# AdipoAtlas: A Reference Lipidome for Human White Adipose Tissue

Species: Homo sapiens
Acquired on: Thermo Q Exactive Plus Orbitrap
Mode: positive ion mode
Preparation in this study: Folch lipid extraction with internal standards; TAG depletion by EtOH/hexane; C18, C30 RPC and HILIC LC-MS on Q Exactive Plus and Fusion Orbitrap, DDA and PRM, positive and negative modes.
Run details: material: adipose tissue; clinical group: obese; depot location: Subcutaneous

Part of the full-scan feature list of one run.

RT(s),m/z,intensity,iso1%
1006,766.537,1.3e6,-
1006,610.184,1.1e6,45
1006,524.503,5.5e5,32
1007,214.085,1.2e6,-
1008,781.052,2.4e6,-
1008,632.525,8.2e5,-
1008,1160.334,6.2e5,-
1009,141.000,4.9e6,-
1009,102.092,3.0e6,-
1009,762.580,1.4e6,-
1009,793.557,1.1e6,63
1009,812.556,7.2e5,-
1009,189.891,4.8e5,-
1010,806.566,4.4e6,-
1010,816.589,2.3e6,52
1010,796.524,2.0e6,-
1010,189.640,1.1e6,15
1010,759.601,9.7e5,-
1010,767.542,8.0e5,-
1010,1159.332,7.0e5,167
1010,214.095,1.6e6,-
1011,769.559,8.2e5,79
1012,807.570,2.5e6,-
1012,214.084,1.6e6,-
1012,794.060,9.7e5,-
1013,146.980,3.0e6,-
1013,160.023,7.8e5,-
1013,492.441,5.3e5,41
1015,848.538,3.7e6,46
1015,727.572,1.9e6,38
1015,797.527,9.0e5,-
1015,838.509,5.7e5,52
1015,382.404,5.2e5,-
1015,822.541,4.8e5,54
1016,118.065,2.2e6,-
1016,103.956,1.2e6,-
1016,313.252,6.4e5,25
1016,850.544,4.7e5,-
1017,141.000,4.8e6,9
1018,177.055,2.0e6,-
1018,159.011,1.8e6,-
1018,214.084,1.3e6,-
1018,874.553,6.8e5,77
1019,102.092,2.3e6,-
1019,149.023,1.9e6,-
1019,535.433,1.6e6,35
1019,496.444,1.0e6,-
1020,146.980,3.3e6,-
1020,114.092,1.3e6,-
1020,561.449,2.9e6,31
1020,184.073,2.9e6,-
1021,530.478,2.0e6,-
1021,149.023,1.8e6,-
1021,716.522,1.1e6,48
1021,778.072,1.1e6,115
1021,742.537,8.8e5,-
1021,141.000,4.7e6,-
1022,495.441,2.7e6,-
1022,843.582,2.0e6,-
1022,797.588,7.7e5,-
1022,719.596,5.4e5,-
1022,712.525,4.8e5,-
1023,748.527,2.3e6,49
1023,818.605,2.3e6,-
1023,774.542,8.8e5,-
1023,692.549,8.1e5,-
1023,739.571,7.5e5,52
1023,257.211,7.2e5,-
1023,531.481,6.5e5,-
1023,743.541,4.8e5,35
1023,118.065,1.9e6,-
1024,685.435,1.2e6,-
1024,810.564,5.9e5,-
1024,521.456,5.4e6,35
1024,753.648,1.1e6,-
1024,776.096,8.7e5,32
1025,756.622,5.2e6,-
1025,665.460,3.3e6,-
1025,557.497,2.9e6,23
1025,718.593,2.6e6,-
1025,844.585,9.5e5,-
1025,285.242,8.1e5,22
1025,682.486,7.4e5,-
1025,819.609,1.1e6,-
1025,632.525,6.1e5,50
1026,118.065,2.0e6,-
1026,214.084,1.4e6,-
1026,708.511,1.7e6,50
1026,188.401,7.2e5,-
1026,666.463,6.6e5,-
1026,686.438,6.4e5,-
1027,523.528,5.8e5,-
1028,791.080,5.9e5,-
1028,753.648,1.3e6,-
1028,766.609,8.6e5,-
1028,125.000,7.3e5,-
1028,751.600,5.5e5,-
1029,184.073,5.3e6,-
1029,522.524,1.5e6,-
1029,791.566,1.2e6,-
